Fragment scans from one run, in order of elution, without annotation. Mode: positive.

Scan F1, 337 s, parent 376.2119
Ion m/z	376.2115	102.0914	133.0648	84.0809	358.2016	145.0648	105.0699	135.0804	208.1333	107.0491	121.0648	209.1169	163.0754	119.0490
RelativeIntensity	100	33	24	7	6	5	4	3	3	2	2	1	1	1

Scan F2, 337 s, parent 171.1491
Ion m/z	171.1492	89.0709	83.0856
RelativeIntensity	100	75	12

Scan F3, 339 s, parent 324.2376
Ion m/z	307.2109	115.0753	117.0909	133.0859	75.0443	97.0648	173.1172	191.1278	175.1328	113.0597	99.0804	249.1697	101.0961	91.0389
RelativeIntensity	100	53	30	29	27	12	10	10	7	6	5	3	3	2

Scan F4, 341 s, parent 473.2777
Ion m/z	117.0909	115.0753	175.1329	173.1172	263.1308	147.0474	113.0419	129.0368	207.1049	447.3469	131.0525	97.0648	101.0419	99.0804
RelativeIntensity	100	30	27	15	12	11	10	10	9	7	6	4	3	3

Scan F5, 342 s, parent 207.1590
Ion m/z	101.0597	89.0597	101.0961	133.0859	83.0856	119.0703	151.0965	119.1067	75.0443	207.1593	117.0910	85.0648	157.1223	83.0492
RelativeIntensity	100	87	81	45	43	12	6	5	5	5	5	5	3	3

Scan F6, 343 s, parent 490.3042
Ion m/z	117.0910	115.0754	263.1309	175.1329	173.1173	147.0474	113.0419	129.0368	207.1050	447.3469	321.1729	131.0525	97.0648	205.0894
RelativeIntensity	100	43	25	23	21	15	13	12	11	10	6	6	5	4

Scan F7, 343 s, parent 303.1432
Ion m/z	129.0182	185.0808	157.0132	183.0652	139.0026	203.0913	147.0287	285.1324	303.1449	111.0076	113.0233
RelativeIntensity	100	47	23	12	11	9	6	6	4	3	3

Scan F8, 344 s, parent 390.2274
Ion m/z	390.2276	135.0804	88.0757	173.0962	209.1172	102.0913	372.2175	195.1017	313.1429	107.0492	84.0809	251.1066	221.0965	177.0910
RelativeIntensity	100	25	16	13	13	4	3	2	2	2	2	1	1	1

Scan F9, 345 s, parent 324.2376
Ion m/z	307.2108	117.0909	115.0753	133.0859	75.0443	191.1277	175.1328	173.1172	97.0647	99.0804	113.0596	249.1695	101.0960
RelativeIntensity	100	28	24	19	16	7	6	6	6	4	3	3	2

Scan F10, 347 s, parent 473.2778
Ion m/z	117.0910	115.0754	175.1329	83.0492	173.1173	129.0368	263.1307	447.3469	113.0419	147.0474	207.1049	131.0525	97.0649	127.0754
RelativeIntensity	100	39	18	18	18	15	15	15	15	13	11	9	7	5

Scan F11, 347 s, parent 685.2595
Ion m/z	83.0493	104.9827	127.0754	139.0060	81.0700	207.0322	141.0910	87.0441	101.0597	179.0197	109.0648	129.0910	120.9954	447.3468
RelativeIntensity	100	50	42	22	22	19	19	14	14	13	13	12	10	10

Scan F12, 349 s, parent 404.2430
Ion m/z	404.2433	102.0913	135.0804	173.0961	84.0809	209.1172	107.0490	386.2328
RelativeIntensity	100	19	15	10	9	7	1	1

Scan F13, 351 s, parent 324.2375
Ion m/z	307.2109	115.0754	133.0859	75.0443	117.0910	191.1278	97.0648	173.1173	113.0597	99.0804	145.0860	175.1329	249.1696	101.0960
RelativeIntensity	100	41	29	23	21	12	10	9	7	5	5	4	4	2

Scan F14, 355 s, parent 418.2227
Ion m/z	418.2227	102.0914	223.0968	173.0963	84.0809	135.0805	400.2126	372.2173	107.0491
RelativeIntensity	100	17	14	9	9	8	1	1	1

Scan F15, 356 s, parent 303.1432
Ion m/z	129.0182	157.0133	185.0809	139.0026	183.0653	257.1383	213.0758	285.1327	147.0288	111.0077	211.0602	203.0914
RelativeIntensity	100	53	40	28	21	9	8	6	5	4	3	3

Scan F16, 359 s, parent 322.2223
Ion m/z	129.0546	189.1122	305.1953	131.0703	247.1540	75.0443	113.0597	87.0441	322.2222	97.0648	187.0966	115.0754	101.0597	83.0493
RelativeIntensity	100	41	37	22	20	18	13	11	9	8	6	5	5	5

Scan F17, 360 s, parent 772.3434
Ion m/z	194.1177	178.1228	754.3331	133.0648	135.0805	151.0755	83.0493	105.0700	104.9828	127.0755	165.0371	176.1072	173.0962
RelativeIntensity	100	78	14	11	10	9	5	4	4	4	4	4	3

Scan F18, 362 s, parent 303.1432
Ion m/z	129.0183	157.0133	185.0809	139.0027	183.0654	257.1381	213.0758	285.1328	147.0289	111.0077	203.0913	211.0601
RelativeIntensity	100	54	38	25	20	9	8	6	6	4	3	3

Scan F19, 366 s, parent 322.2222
Ion m/z	129.0547	189.1122	305.1954	131.0703	75.0443	247.1540	322.2220	113.0598	87.0441	97.0649	187.0966	115.0754	101.0598	171.1017
RelativeIntensity	100	47	41	26	21	19	15	15	13	8	8	6	6	5

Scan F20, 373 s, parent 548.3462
Ion m/z	117.0911	115.0755	175.1330	113.0420	263.1310	173.1175	129.0369	131.0526	321.1731	447.3474	147.0475	207.1051	265.1466	97.0648
RelativeIntensity	100	59	35	22	21	19	15	14	12	11	11	10	9	8

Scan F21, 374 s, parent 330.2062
Ion m/z	330.2062	135.0805	102.0914	84.0809	267.1378	107.0491	196.1334	178.1228	312.1954	241.1220	133.0649
RelativeIntensity	100	21	20	10	9	2	1	1	1	1	1

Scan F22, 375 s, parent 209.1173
Ion m/z	135.0805	209.1174	107.0492	95.0492
RelativeIntensity	100	15	15	2

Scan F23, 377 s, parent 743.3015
Ion m/z	83.0493	127.0755	104.9828	139.0061	81.0701	141.0911	87.0442	109.0649	207.0325	101.0598	179.0198	129.0911	120.9955	447.3477
RelativeIntensity	100	52	44	26	24	17	16	16	15	14	13	12	10	10

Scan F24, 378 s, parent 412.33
Ion m/z	117.0911	175.1330	367.2695	115.0755	233.1749	99.0805	251.1852	101.0962	193.1434	97.0649	291.2160
RelativeIntensity	100	50	34	17	15	6	5	5	4	3	2

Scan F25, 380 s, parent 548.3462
Ion m/z	117.0911	115.0755	175.1330	113.0420	321.1731	173.1174	263.1311	447.3471	265.1467	129.0369	131.0526	147.0475	97.0649	207.1052
RelativeIntensity	100	55	53	22	15	13	12	11	10	10	9	8	7	6

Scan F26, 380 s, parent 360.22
Ion m/z	117.0911	151.0522	93.0103	175.1330	343.1887	209.0941	115.0755	85.0285	267.1356	149.0367	99.0805	227.1047	101.0962	233.1749
RelativeIntensity	100	50	43	33	33	14	11	10	6	5	5	4	4	3

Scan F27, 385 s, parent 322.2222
Ion m/z	129.0547	305.1953	189.1122	131.0703	75.0443	113.0598	247.1540	87.0442	322.2221	187.0966	101.0598	97.0649	115.0754	83.0493
RelativeIntensity	100	71	58	33	31	26	26	18	16	15	10	9	9	7

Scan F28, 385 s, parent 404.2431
Ion m/z	404.2434	236.1646	102.0913	173.0961	84.0808	100.0757	145.0648	131.0492	135.0805	107.0491	386.2332	218.1540
RelativeIntensity	100	60	39	9	4	3	3	2	2	1	1	1

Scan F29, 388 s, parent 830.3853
Ion m/z	194.1177	178.1228	133.0649	151.0755	812.3751	135.0805	83.0493	105.0699	173.0963	176.1072	104.9828	127.0755	165.0369	149.0599
RelativeIntensity	100	79	10	9	9	8	5	4	4	3	3	3	3	2

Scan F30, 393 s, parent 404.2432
Ion m/z	404.2436	119.0492	161.0962	149.0598	102.0914	131.0492	191.1067	91.0542	209.1174	196.1333	173.0961	84.0809	135.0804	145.0648
RelativeIntensity	100	78	62	14	8	7	7	5	5	5	4	3	2	2

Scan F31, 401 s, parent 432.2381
Ion m/z	432.2385	102.0914	237.1122	173.0962	135.0805	84.0809	103.0389	107.0492	414.2288	177.0911
RelativeIntensity	100	20	12	12	10	10	2	1	1	1

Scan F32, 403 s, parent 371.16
Ion m/z	104.9828	179.0196	117.0910	353.1450	115.0754	89.0056	122.9933	161.0089	237.0611	193.1435	147.0476	91.0212	322.1758	175.1331
RelativeIntensity	100	48	28	14	14	11	8	7	7	6	5	5	4	4

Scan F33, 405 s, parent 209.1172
Ion m/z	135.0804	107.0491	209.1172	95.0491
RelativeIntensity	100	15	14	2

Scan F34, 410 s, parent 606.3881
Ion m/z	117.0910	115.0754	175.1329	113.0419	321.1728	131.0526	447.3469	97.0648	173.1173	129.0368	265.1465	233.1748	147.0474	101.0961
RelativeIntensity	100	83	54	30	16	15	13	12	12	11	11	10	9	7

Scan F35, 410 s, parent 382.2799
Ion m/z	117.0910	365.2535	115.0754	133.0859	75.0443	173.1173	175.1329	191.1278	97.0648	249.1694	113.0597	99.0805	307.2107	101.0961
RelativeIntensity	100	88	72	45	32	31	23	21	17	16	16	12	9	9

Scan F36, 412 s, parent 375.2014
Ion m/z	129.0182	157.0133	185.0809	183.0653	139.0026	357.1914	211.0602	257.1381	201.0757	147.0288	213.0755	203.0913	267.1223	285.1328
RelativeIntensity	100	55	52	40	21	16	16	14	6	5	5	4	4	4

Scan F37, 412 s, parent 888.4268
Ion m/z	194.1176	178.1227	133.0648	151.0754	135.0804	870.4166	149.0598	83.0493	105.0699	173.0962	127.0753	104.9827	176.1070	121.0647
RelativeIntensity	100	82	11	9	7	7	5	5	4	4	4	4	3	3

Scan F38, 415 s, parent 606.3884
Ion m/z	117.0910	115.0754	175.1329	113.0419	321.1728	131.0525	233.1747	97.0648	265.1465	173.1173	129.0367	447.3472	147.0474	99.0804
RelativeIntensity	100	73	57	29	13	11	10	9	9	9	7	7	7	5

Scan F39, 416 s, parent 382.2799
Ion m/z	117.0910	365.2536	115.0754	133.0859	75.0443	173.1173	175.1329	191.1277	249.1694	113.0597	97.0648	99.0804	307.2108	101.0962
RelativeIntensity	100	93	68	46	29	27	25	20	16	15	14	12	10	7

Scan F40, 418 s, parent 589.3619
Ion m/z	117.0910	115.0754	175.1329	113.0419	447.3469	97.0648	131.0525	83.0493	129.0368	265.1464	147.0474	173.1172	321.1728	233.1747
RelativeIntensity	100	77	41	33	15	13	12	8	7	7	7	6	6	6

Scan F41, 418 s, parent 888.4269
Ion m/z	194.1176	178.1227	133.0648	151.0754	135.0804	870.4166	83.0492	105.0699	173.0962	176.1071	104.9828	127.0753	149.0598	165.0367
RelativeIntensity	100	90	12	10	8	7	5	5	5	5	3	3	3	3

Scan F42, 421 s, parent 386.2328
Ion m/z	386.2325	102.0913	236.1644	173.0961	84.0808	191.1068	131.0491	145.0647	100.0756	163.0753	147.0804
RelativeIntensity	100	13	10	4	2	1	1	1	1	1	1

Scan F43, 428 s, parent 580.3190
Ion m/z	353.1457	117.0911	104.9828	115.0755	175.1330	193.1437	447.3474	161.0091	179.0196	173.1174	295.1027	163.0246	371.1559	545.2830
RelativeIntensity	100	68	57	27	25	11	10	8	6	6	5	4	4	4

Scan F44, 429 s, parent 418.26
Ion m/z	117.0911	151.0522	93.0102	175.1330	209.0941	401.2306	115.0754	149.0366	267.1356	285.1460	101.0962	233.1748	99.0805	97.0648
RelativeIntensity	100	73	62	34	22	21	17	12	11	9	7	6	6	3

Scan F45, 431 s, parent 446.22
Ion m/z	104.9828	117.0910	411.1874	179.0196	115.0754	237.0615	175.1330	89.0056	295.1028	251.1852	161.0091	122.9933	429.1980	163.0247
RelativeIntensity	100	50	46	29	25	19	18	12	10	8	8	6	6	5

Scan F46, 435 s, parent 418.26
Ion m/z	117.0911	151.0522	93.0103	175.1330	401.2307	209.0941	115.0754	267.1357	149.0366	233.1750	101.0962	99.0805	157.1225	97.0649
RelativeIntensity	100	57	47	38	23	18	17	11	11	9	7	7	4	3

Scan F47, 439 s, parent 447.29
Ion m/z	447.2932	412.1905	104.9828	117.0910	118.0943	115.0754	175.1330	430.2011	176.1364	105.9871	116.0787	179.0196	161.0090	238.0644
RelativeIntensity	100	96	77	61	26	23	16	15	13	12	10	10	9	9

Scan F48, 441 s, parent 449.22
Ion m/z	414.1877	106.9786	117.0911	118.0944	115.0754	175.1331	176.1365	447.3471	432.1982	104.9828	107.9824	116.0787	181.0149	252.1887
RelativeIntensity	100	70	69	32	25	18	17	16	16	15	12	11	9	8

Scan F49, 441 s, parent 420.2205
Ion m/z	420.2207	102.0914	135.0805	84.0809	173.0962	136.9548	117.0910	115.0754	225.0945	154.9654	385.1171	107.0491	120.9777	104.9827
RelativeIntensity	100	24	23	12	10	9	7	4	4	2	2	2	2	2

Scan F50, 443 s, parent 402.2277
Ion m/z	402.2278	207.1018	102.0914	84.0809	173.0963	147.0805	279.1374	384.2165	339.1595	119.0856	91.0542
RelativeIntensity	100	25	22	11	11	2	1	1	1	1	1

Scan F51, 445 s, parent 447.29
Ion m/z	412.1906	447.2932	104.9828	117.0911	118.0944	115.0754	175.1330	176.1364	430.2012	116.0788	105.9870	179.0196	161.0090	89.0056
RelativeIntensity	100	88	83	83	35	31	19	16	15	14	13	12	10	9

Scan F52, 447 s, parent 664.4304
Ion m/z	117.0910	115.0754	175.1330	113.0420	233.1749	447.3470	97.0648	131.0526	173.1174	129.0368	321.1728	99.0805	265.1466	111.0263
RelativeIntensity	100	72	51	26	14	13	10	10	7	6	6	5	5	5

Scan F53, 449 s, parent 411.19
Ion m/z	104.9829	117.0911	115.0755	161.0092	175.1332	411.1868	89.0057	163.0247	99.0805	251.1852	179.0196	97.0649	145.0143	122.9933
RelativeIntensity	100	71	25	22	17	14	11	8	7	6	6	6	6	4

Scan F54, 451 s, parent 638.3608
Ion m/z	353.1455	117.0911	104.9828	115.0754	175.1330	295.1029	411.1873	447.3474	161.0091	83.0493	193.1436	237.0614	179.0196	173.1173
RelativeIntensity	100	84	77	42	35	29	22	14	10	9	9	8	8	7

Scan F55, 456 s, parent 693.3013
Ion m/z	83.0493	127.0754	179.0196	104.9828	147.0475	81.0700	87.0442	141.0911	205.0895	129.0911	235.0459	101.0598	113.0420	109.0649
RelativeIntensity	100	63	60	57	34	29	25	23	15	14	13	12	12	12

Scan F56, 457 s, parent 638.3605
Ion m/z	117.0910	353.1455	104.9828	175.1330	115.0754	411.1872	295.1028	447.3471	161.0090	193.1436	179.0196	173.1174	237.0615	233.1749
RelativeIntensity	100	94	67	41	40	25	14	13	12	10	7	7	6	6

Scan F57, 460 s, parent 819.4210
Ion m/z	819.4214	227.1256	447.2566	389.2148	285.1669	431.2617	271.1513	169.0836	489.3038	505.2983	373.2201	83.0493	213.1099	331.1722
RelativeIntensity	100	17	11	10	8	4	4	3	3	3	3	2	2	2

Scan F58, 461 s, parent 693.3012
Ion m/z	83.0493	127.0754	179.0196	104.9828	147.0475	81.0700	87.0442	141.0911	205.0895	129.0911	101.0597	113.0420	109.0649	447.3471
RelativeIntensity	100	74	67	63	36	32	26	24	16	15	14	14	13	12

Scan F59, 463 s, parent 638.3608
Ion m/z	353.1454	117.0910	104.9827	115.0754	175.1329	411.1872	447.3471	193.1435	161.0090	173.1174	179.0195	97.0648	163.0247	99.0804
RelativeIntensity	100	97	65	48	34	25	13	11	11	8	7	6	6	5

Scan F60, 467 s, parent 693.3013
Ion m/z	83.0493	127.0755	104.9828	179.0196	147.0475	81.0701	87.0442	141.0910	129.0910	205.0895	101.0598	115.0754	109.0649	447.3474
RelativeIntensity	100	71	63	56	41	30	26	20	17	15	15	15	14	13

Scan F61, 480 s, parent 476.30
Ion m/z	117.0911	151.0522	175.1330	93.0102	115.0755	447.3471	209.0940	233.1749	267.1357	149.0366	459.2720	101.0961	99.0805	448.3517
RelativeIntensity	100	44	44	37	21	19	13	12	9	9	9	7	7	5

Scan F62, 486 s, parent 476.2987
Ion m/z	117.0910	151.0522	175.1330	93.0102	115.0754	447.3473	102.0914	147.0475	233.1749	267.1355	149.0365	99.0805	101.0961	209.0941
RelativeIntensity	100	36	35	31	26	19	17	16	14	12	12	11	10	9

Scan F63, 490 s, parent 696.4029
Ion m/z	117.0910	353.1456	104.9828	175.1330	115.0754	411.1874	447.3472	233.1749	161.0091	295.1028	83.0493	97.0648	173.1174	469.2285
RelativeIntensity	100	51	50	45	42	38	14	10	10	7	7	7	6	6

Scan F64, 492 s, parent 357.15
Ion m/z	165.0137	117.0911	147.0475	205.0895	183.0242	115.0755	175.1331	223.0556	89.0056	321.1735	149.0187	281.0967	101.0420	241.0663
RelativeIntensity	100	60	21	19	15	12	11	10	9	6	5	5	5	4

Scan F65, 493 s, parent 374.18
Ion m/z	165.0137	117.0911	357.1501	205.0895	321.1730	147.0475	175.1330	183.0242	223.0557	115.0755	241.0661	281.0969	89.0056	162.9981
RelativeIntensity	100	99	44	36	30	30	22	19	17	14	12	11	7	6

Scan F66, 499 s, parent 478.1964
Ion m/z	117.0911	136.9549	115.0755	175.1330	173.1174	447.3473	154.9655	269.0333	104.9828	120.9777	443.1589	210.9917	113.0598	89.0056
RelativeIntensity	100	42	33	21	17	13	11	8	8	7	6	6	6	5

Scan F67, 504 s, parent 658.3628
Ion m/z	209.1174	135.0805	117.0910	175.1329	115.0754	263.1098	173.0963	447.3469	225.0944	83.0493	431.1890	413.1780	127.0754	107.0491
RelativeIntensity	100	52	31	22	12	11	7	5	5	4	4	3	3	2

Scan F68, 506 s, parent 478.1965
Ion m/z	117.0911	136.9549	115.0755	175.1330	173.1175	447.3473	154.9655	120.9777	104.9828	269.0332	210.9918	443.1592	89.0056	113.0598
RelativeIntensity	100	34	30	21	17	11	8	7	7	6	6	5	4	4

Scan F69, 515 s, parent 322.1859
Ion m/z	129.0182	185.0808	157.0132	139.0025	203.0913	259.1537	147.0288	111.0076	231.0863	213.0757
RelativeIntensity	100	67	16	11	9	6	4	3	2	2

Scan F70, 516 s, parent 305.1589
Ion m/z	129.0182	185.0809	157.0132	139.0026	111.0076	147.0288	175.0238
RelativeIntensity	100	32	32	29	5	5	2

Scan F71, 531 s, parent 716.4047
Ion m/z	209.1174	135.0805	115.0754	117.0910	175.1330	263.1097	173.0963	447.3474	83.0493	97.0648	251.1855	127.0755	225.0944	104.9828
RelativeIntensity	100	52	44	37	12	11	7	7	7	6	4	4	4	4

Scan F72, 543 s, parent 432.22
Ion m/z	117.0911	165.0137	175.1330	115.0755	147.0475	415.1920	205.0895	223.0559	263.1310	281.0968	162.9979	113.0420	97.0648	339.1397
RelativeIntensity	100	57	34	20	18	18	15	12	9	8	6	4	4	4

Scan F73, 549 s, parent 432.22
Ion m/z	165.0137	223.0557	162.9980	117.0911	147.0475	205.0896	115.0754	281.0970	263.1311	415.1919	175.1330	89.0056	113.0420	339.1397
RelativeIntensity	100	30	25	20	16	12	11	10	9	9	7	5	4	4

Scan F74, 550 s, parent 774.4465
Ion m/z	209.1174	117.0911	135.0805	175.1330	115.0754	83.0493	233.1748	263.1098	447.3473	127.0754	173.0962	104.9827	225.0945	87.0442
RelativeIntensity	100	58	53	32	21	12	11	10	10	9	8	7	4	4

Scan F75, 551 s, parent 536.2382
Ion m/z	117.0911	115.0755	175.1330	136.9549	447.3471	269.0332	173.1175	327.0754	104.9828	154.9656	97.0648	120.9778	99.0804	448.3514
RelativeIntensity	100	49	39	36	16	10	8	8	8	7	6	5	5	5

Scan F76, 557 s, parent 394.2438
Ion m/z	129.0183	185.0809	259.1539	203.0914	157.0133	139.0026	305.1591	147.0287	111.0075
RelativeIntensity	100	88	15	15	7	3	2	2	2

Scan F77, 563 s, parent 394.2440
Ion m/z	129.0180	185.0806	157.0130	259.1534	341.1957	359.2062	139.0024	183.0651	257.1378	203.0910	213.0755	111.0074
RelativeIntensity	100	68	14	11	8	6	6	4	3	3	3	3

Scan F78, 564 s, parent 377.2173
Ion m/z	129.0182	185.0808	157.0132	139.0026	341.1961	259.1537	183.0653	111.0076	213.0758	203.0913
RelativeIntensity	100	57	14	7	5	3	3	3	2	2

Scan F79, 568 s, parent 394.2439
Ion m/z	129.0183	185.0809	157.0133	341.1963	259.1539	359.2069	203.0914	139.0026	213.0759	257.1383	183.0654	111.0076
RelativeIntensity	100	85	18	17	15	13	8	6	5	4	3	3

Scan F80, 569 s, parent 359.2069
Ion m/z	157.0134	129.0184	185.0810	139.0027	341.1964	213.0760	183.0655	211.0603	267.1226	111.0077	359.2072	257.1380	259.1538	175.0240
RelativeIntensity	100	92	51	50	26	17	12	8	5	5	3	3	3	2

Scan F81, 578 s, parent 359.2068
Ion m/z	157.0133	139.0027	341.1963	285.1328	213.0758	129.0183	211.0602	111.0077	175.0238	229.0708
RelativeIntensity	100	49	36	10	10	5	4	4	3	2

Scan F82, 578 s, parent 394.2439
Ion m/z	341.1963	157.0133	129.0183	139.0026	185.0809	285.1328	213.0758	359.2067	211.0602	141.0547	257.1379	111.0076	101.0597	175.0239
RelativeIntensity	100	69	52	25	24	11	9	7	3	3	3	3	2	2

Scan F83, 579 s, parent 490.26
Ion m/z	165.0138	117.0911	223.0557	162.9980	281.0971	147.0476	175.1330	115.0754	205.0895	339.1395	447.3473	263.1315	89.0056	473.2333
RelativeIntensity	100	28	25	18	16	13	11	9	7	6	5	5	5	5

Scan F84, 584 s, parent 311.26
Ion m/z	311.2567	81.0701	83.0857	95.0856	121.1013	97.1013	83.0493	135.1169	93.0700	107.0856	109.1013	149.1326	79.0544	123.1170
RelativeIntensity	100	12	12	11	10	8	7	7	6	5	5	4	3	3

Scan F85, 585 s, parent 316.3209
Ion m/z	316.3225	106.0863	88.0758	85.1013	298.3100
RelativeIntensity	100	27	13	2	1

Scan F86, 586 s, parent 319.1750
Ion m/z	129.0182	185.0809	143.0339	101.0233	139.0026	171.0289	111.0076	217.1072	157.0133	119.0339
RelativeIntensity	100	53	34	8	5	3	3	3	3	3

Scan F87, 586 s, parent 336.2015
Ion m/z	129.0182	185.0808	143.0339	217.1072	259.1538	171.0288	101.0233	139.0026	157.0132	111.0076	119.0339
RelativeIntensity	100	94	41	23	5	5	4	4	4	3	3

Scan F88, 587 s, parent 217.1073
Ion m/z	129.0183	143.0340	119.0340	101.0234	185.0809	111.0076
RelativeIntensity	100	27	17	11	5	2

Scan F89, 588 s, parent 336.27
Ion m/z	336.2685	129.0183	185.0810	143.0340	217.1074	259.1541	157.0133	101.0233	139.0025	171.0287	119.0340	111.0076
RelativeIntensity	100	26	24	10	6	2	1	1	1	1	1	1

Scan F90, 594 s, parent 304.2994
Ion m/z	304.2994	91.0543	212.2375
RelativeIntensity	100	40	24

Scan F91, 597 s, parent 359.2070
Ion m/z	157.0134	129.0184	185.0810	139.0028	341.1970	213.0760	183.0657	211.0603	111.0076	267.1216	175.0236	259.1541	203.0917
RelativeIntensity	100	97	52	40	25	12	12	7	5	4	3	3	2

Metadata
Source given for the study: environmental samples
Instrument: Q Exactive
Preparation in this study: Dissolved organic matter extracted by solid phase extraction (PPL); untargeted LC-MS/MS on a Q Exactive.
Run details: extract: solid phase extraction PPL; material: coral reef dissolved organic matter (PPL extract); setting: coral reef incubation experiment
Title: Coral reef DOM - REACTOME Hawaii 2017
